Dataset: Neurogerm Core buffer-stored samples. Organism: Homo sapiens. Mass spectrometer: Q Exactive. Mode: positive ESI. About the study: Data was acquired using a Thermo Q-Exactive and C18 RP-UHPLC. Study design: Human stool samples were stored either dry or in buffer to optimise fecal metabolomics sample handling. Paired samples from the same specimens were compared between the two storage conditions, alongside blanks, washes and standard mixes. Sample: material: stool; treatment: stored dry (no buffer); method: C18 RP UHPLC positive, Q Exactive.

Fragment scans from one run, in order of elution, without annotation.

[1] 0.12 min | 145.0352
0-5% | 56.9652	62.9294	71.0494	72.0447	72.0811	85.0284	85.9631	86.9558	99.0440	103.9558	104.0084	118.9673	123.0225	126.9718	127.0390	138.9916	145.0356
5-20% | 86.0965	97.0076	120.9808	121.9662	128.1069
20-50% | 102.9702
50-100% | 84.9597	122.0192

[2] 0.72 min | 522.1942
0-5% | 67.0547	70.0654	84.0808	111.0441	215.1036	243.0985	263.0961
5-20% | 262.0910
20-50% | 151.0727	152.0567
50-100% | 261.1092

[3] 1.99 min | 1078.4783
0-5% | 57.0339	59.0496	81.0334	87.0442	99.0439	109.0283	111.0443	117.0544	119.0704	139.0750	144.0736	145.0492	155.0704	167.0706	243.1225	261.1328	447.3459
5-20% | 101.0596	113.0595	127.0389	161.0808	185.0807	203.0914	221.1021	279.1442
20-50% | 85.0285	97.0284
50-100% | 143.0702

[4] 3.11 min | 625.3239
0-5% | 70.0654	84.0808	86.0965	120.0808	124.0757	136.0758	138.0913	182.0810	190.0864	246.1357	247.1437	255.1495	256.1324	258.1687	273.1593	286.1305	292.0951	302.1623	303.1696
5-20% | 164.0707	180.1020	283.1437	320.1682
20-50% | 257.1646	301.1540
50-100% | 319.1649

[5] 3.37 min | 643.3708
0-5% | 70.0654	72.0811	84.0809	86.0965	95.0855	108.0807	120.0807	124.0757	126.0913	130.0863	136.0756	162.0909	164.0709	167.0909	182.0815	196.0970	246.1673	287.1756	303.1695	375.1891
5-20% | 138.0914	168.1019	181.1054	245.1647	306.1887
20-50% | 166.0863
50-100% | 180.1019	305.1854

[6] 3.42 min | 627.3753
0-5% | 70.0654	84.0810	86.0964	95.0854	108.0807	120.0807	124.0757	136.0759	164.0710	167.0918	182.0811	246.1677	287.1747
5-20% | 138.0913	168.1019	181.1052	245.1646	306.1887
20-50% | 166.0863
50-100% | 180.1019	305.1853

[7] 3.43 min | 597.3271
0-5% | 55.0548	70.0655	72.0811	83.0856	84.0809	86.0965	87.0443	110.0712	120.0808	124.0757	126.0910	128.0705	133.0860	136.0757	164.0710	166.0861	181.1058	182.0811	200.0487	214.0647	228.0801	246.0904	256.0746	275.0882	305.1846	344.1725	470.2659	472.2437	597.3280
5-20% | 89.0598	180.1020	274.0846	294.0930	345.1798
20-50% | 293.0986
50-100% | 292.0958

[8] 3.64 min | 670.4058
0-5% | 70.0654	84.0808	86.0965	119.0491	129.1387	130.1226	131.0856	141.0698	145.0286	145.0650	148.0474	155.1178	159.0445	169.0645	170.1539	180.1019	188.0787	189.1679	206.0895	263.1269	263.1479	276.1590	303.1656	334.2205	448.3146
5-20% | 112.1121	159.0805	302.1616	537.2957
20-50% | 187.0754	188.1645	262.1435	333.2170	670.4064
50-100% | 147.0441	205.0860

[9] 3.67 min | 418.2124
0-5% | 107.0730	120.0808	126.0913	180.1020	235.1230	249.1386	293.1536
5-20% | 295.1398	418.2127
50-100% | 294.1358

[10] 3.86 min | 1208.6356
0-5% | 158.0940	189.0751	203.0890	255.1866	322.1645	375.3040	591.3188	924.4627
5-20% | 146.0577	180.1019	281.1617	313.1504	321.1571	327.1677	343.1647	367.1626	470.2649	490.2310	491.2379	492.2473	593.3300	613.3018	614.3054	616.3186
20-50% | 148.0732	190.0840	315.1676	325.1511	344.1710	345.1786	366.1538	595.3488	617.3342
50-100% | 202.0839	365.1473	615.3157

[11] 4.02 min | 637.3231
0-5% | 70.0654	84.0808	108.0442	126.0913	138.0913	166.0863	168.1020	289.1545	301.1541	302.1581	304.1721	327.1680	348.1635	469.2575	637.3203
5-20% | 168.0655	181.1054	343.1657	344.1730
20-50% | 303.1696	347.1603
50-100% | 180.1019

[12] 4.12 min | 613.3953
0-5% | 83.0856	126.0912	181.1055	183.1210	248.1841	289.1906
5-20% | 122.0964	164.1070	180.1018	308.2039
20-50% | 247.1803
50-100% | 182.1176	307.2009

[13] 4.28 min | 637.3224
0-5% | 164.0705	181.1052	304.1728	343.1652	344.1725	345.1428	348.1632	468.2489
5-20% | 124.0756	168.0654
20-50% | 303.1694	347.1600
50-100% | 180.1017

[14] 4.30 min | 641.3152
0-5% | 55.0547	83.0856	108.0809	148.0749	162.0915	164.0707	206.0813	210.0573	273.1593	285.1227	289.1545	304.1721	305.1122	317.1501	335.1936	431.1819	432.2148	498.2181
5-20% | 124.0758	126.0911	150.0913	166.0862	168.1019	181.1053	210.1125	275.1739	287.1382	293.1850	305.1488	305.1791	331.1101	333.1814	349.1218
20-50% | 301.1537	303.1691
50-100% | 180.1018

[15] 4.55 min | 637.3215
0-5% | 58.0418	73.0285	73.0650	80.0545	87.0441	102.0676	108.0440	124.0804	126.0912	134.0962	138.0911	146.0938	148.0750	155.0990	162.0912	166.0861	168.1021	177.1121	181.1053	206.0813	209.1278	223.1418	289.1543	301.1534	304.1726	315.1672	344.1729	346.2131	348.1635
5-20% | 89.0596	133.0857	168.0654	223.1077
20-50% | 303.1694	347.1600
50-100% | 180.1018

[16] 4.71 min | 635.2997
0-5% | 108.0443	166.0859	181.1052	190.0834	203.0869	273.1599	281.1622	287.1404	299.1404	313.1517	316.1710	325.1530	331.1611	345.1438	348.1640	466.2337	480.2455	492.2470	617.3322
5-20% | 134.0964	148.0732	168.0655	302.1570	315.1673	327.1677
20-50% | 202.0837	347.1602
50-100% | 180.1019	301.1539

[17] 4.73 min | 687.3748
0-5% | 55.0547	83.0855	124.0758	150.0914	162.1123	166.0861	210.1120	303.1698	335.1958	398.2152	562.2906
5-20% | 126.0914	180.1017	273.1317	396.1992
20-50% | 397.2121
50-100% | 271.1198	272.1275	395.1966

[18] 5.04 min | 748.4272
0-5% | 55.0547	83.0855	122.0598	126.0913	164.0706	181.1052	271.1436	303.1695	332.1678	457.2515
5-20% | 152.0705	305.1852
20-50% | 331.1647	456.2490
50-100% | 180.1018

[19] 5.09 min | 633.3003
0-5% | 126.0916	162.0319	166.0863	222.0430	341.1849	342.1307	377.1389	383.1261	385.1440	401.1347	485.3039	509.2156
5-20% | 164.0468	180.1014	218.0573	224.0589	240.0537	242.0694	254.0694	315.1666	330.1269	343.1415	348.1316	350.1463	359.1276	367.1542	454.1998	508.2143	510.2255
20-50% | 331.1399	341.1259	365.1392	633.3007
50-100% | 329.1236	347.1281	349.1439

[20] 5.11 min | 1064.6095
0-5% | 70.0655	83.0855	86.0966	124.0844	148.0734	155.0893	260.7765	303.1685	314.1551	327.1668	344.1705	358.9118	375.9510	457.9325	486.0476	615.3099	636.4520	861.5231
5-20% | 126.0911	166.0867	315.1666	325.1528	346.1855	471.2692
20-50% | 180.1019	202.0839	313.1511	596.3533
50-100% | 345.1808	470.2650	595.3486

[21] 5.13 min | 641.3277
0-5% | 55.0546	83.0857	126.0912	162.1130	168.1023	181.1044	202.0834	213.0690	225.0691	303.1706	349.1101	350.1533	621.3252	641.3255
5-20% | 305.1861	315.1668	338.1526	349.1495	355.1604
20-50% | 212.0659
50-100% | 180.1018	224.0659	337.1494

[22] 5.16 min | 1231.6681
0-5% | 148.0735	164.0468	202.0846	242.0700	343.1367	350.1465	361.1432	368.1577	403.1547
5-20% | 180.1023	224.0597	315.1664	331.1330	385.1433	456.2158	510.2277	635.3123
20-50% | 367.1542
50-100% | 349.1435

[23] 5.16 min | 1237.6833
0-5% | 184.0720	190.0838	203.0869	225.0689	338.1524	620.3447	642.3254
5-20% | 148.0731	180.1014	316.1702	327.1679	349.1508	619.3495	641.3297
20-50% | 212.0660
50-100% | 202.0839	224.0659	315.1672	337.1495

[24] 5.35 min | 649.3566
0-5% | 55.0549	76.0534	81.0703	83.0858	140.0683	146.0574	158.0943	166.0849	168.1021	184.0731	198.0557	232.0940	283.1754	314.1550	323.1738	328.1713	345.1798	346.8068	357.1817	367.1633	493.2471	547.9216
5-20% | 180.1022	190.0839	203.0865	281.1624	316.1713	325.1515	492.2450	618.3334
20-50% | 148.0733	313.1515	327.1676	617.3304
50-100% | 202.0838	315.1673

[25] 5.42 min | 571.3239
0-5% | 81.0700	83.0858	95.0859	136.1121	147.0651	180.1017	184.0732	188.0678	203.0873	323.1722	446.2429
5-20% | 281.1618	314.1543	326.1548	571.3245
20-50% | 146.0576
50-100% | 202.0837	313.1515	325.1519

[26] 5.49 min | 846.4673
0-5% | 60.0812	85.0286	102.0915	103.0390	163.1158	180.1019	290.1570	393.1834	458.3353	495.2149
5-20% | 412.2538	457.3297
20-50% | 411.2505
50-100% | 162.1125

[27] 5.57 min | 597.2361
0-5% | 55.0547	60.0562	60.0813	67.0544	69.0702	81.0700	83.0857	95.0854	107.0853	119.0853	124.0759	137.1153	159.1163	163.1157	212.0656	224.0654	257.1646	260.1841	303.1697	345.1841	346.1853	408.1244	471.2681	478.1974	555.1891
5-20% | 126.0913	181.1050	259.1802	305.1858	407.1167	462.1289	554.1807	597.2372
20-50% | 136.1122	162.1125
50-100% | 180.1019

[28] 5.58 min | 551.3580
0-5% | 124.0756	126.0913	137.1155	181.1052	260.1834
5-20% | 259.1801	305.1852
20-50% | 136.1120
50-100% | 180.1018

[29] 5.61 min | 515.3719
0-5% | 55.0547	67.0546	69.0701	81.0700	83.0491	92.0493	93.0698	95.0854	99.0803	101.0597	107.0854	109.1011	119.0852	120.0444	121.1012	133.1007	161.1325	253.0894	266.0973	292.1133	296.1437	308.1433	322.1233	337.1423	353.1414	362.1185	378.1854	423.1799
5-20% | 254.0971	336.1390	355.1537	397.2003	422.1761	515.3762
20-50% | 354.1499
50-100% | 396.1970

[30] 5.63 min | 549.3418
0-5% | 81.0700	95.0854	134.0965	137.1156	164.0708	181.1055	257.1650	260.1837	301.1878	304.1725	424.2598
5-20% | 124.0757	299.1747	300.1818
20-50% | 259.1802	303.1696
50-100% | 136.1121	180.1019

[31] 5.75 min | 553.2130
0-5% | 83.0855	95.0856	122.0966	125.0790	126.0912	127.0948	134.0964	138.0912	138.1189	182.1076	261.1862	302.1924	305.1856	306.1882	362.1177	407.1157	418.1051	427.2788	510.1543
5-20% | 124.0756	553.2100
20-50% | 137.1155	181.1053	259.1801	260.1835
50-100% | 136.1121	180.1019

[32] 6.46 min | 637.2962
0-5% | 81.0699	107.0858	109.1010	180.1016	225.0689	301.1547	333.1172	336.1367	339.1902	345.1180	637.2943
5-20% | 164.9202	338.1514	349.1506
20-50% | 212.0658
50-100% | 224.0658	337.1493

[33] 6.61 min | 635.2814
0-5% | 81.0700	89.0598	95.0857	105.0700	119.0845	121.1018	164.9207	210.0507	225.0703	236.8521	279.1508	315.1668	317.7646	335.0939	336.1371	337.1511	407.8541	635.2856
5-20% | 62.0605	90.9766	158.9642	180.1022	211.0585	212.0653
20-50% | 226.9509	347.1341
50-100% | 224.0657	335.1339

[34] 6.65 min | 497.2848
0-5% | 67.0544	69.0703	91.0542	93.0697	95.0855	105.0700	107.0855	109.1012	119.0855	121.1009	133.1012	135.1170	145.1011	161.1326	163.1479	173.1324	187.1479	221.1529	223.1684	447.3036	479.2710
5-20% | 81.0700	430.3006	497.2857
50-100% | 90.9766	429.2973

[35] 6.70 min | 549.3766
0-5% | 95.0853	229.1707	261.1470	289.1764	325.1984
5-20% | 180.1018	258.1680	297.1663
20-50% | 549.3765
50-100% | 257.1646

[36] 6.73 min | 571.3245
0-5% | 59.0495	184.0730	190.0843	279.1460	283.1767	328.1703
5-20% | 203.0874	316.1708	571.3234
20-50% | 148.0732	327.1675
50-100% | 202.0837	315.1670

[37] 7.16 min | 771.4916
0-5% | 81.0700	95.0854	107.0490	109.1012	115.0520	132.8433	133.1020	149.1329	159.1174	165.1411	274.1434
5-20% | 150.0912	168.1017	273.1318	355.2629	628.3975	647.4172
20-50% | 90.9766	158.9642	226.9515	646.4102
50-100% | 272.1279

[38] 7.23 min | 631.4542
0-5% | 55.0824
5-20% | 57.9670	62.0594	103.9019	337.2355	359.2540	412.3409	629.0944
50-100% | 631.4535

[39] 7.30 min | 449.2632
0-5% | 81.0698	95.0852	100.0816	126.9551	213.1413	300.1984	385.2730
20-50% | 299.1949
50-100% | 449.2633

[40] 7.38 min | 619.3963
0-5% | 71.0228	87.9161	89.0596	90.9763	95.0855	106.0981	137.8470	147.1455	177.1273	320.2608	333.9497	397.2722	486.3967	581.3269
5-20% | 62.0605
20-50% | 619.3939
50-100% | 245.1149
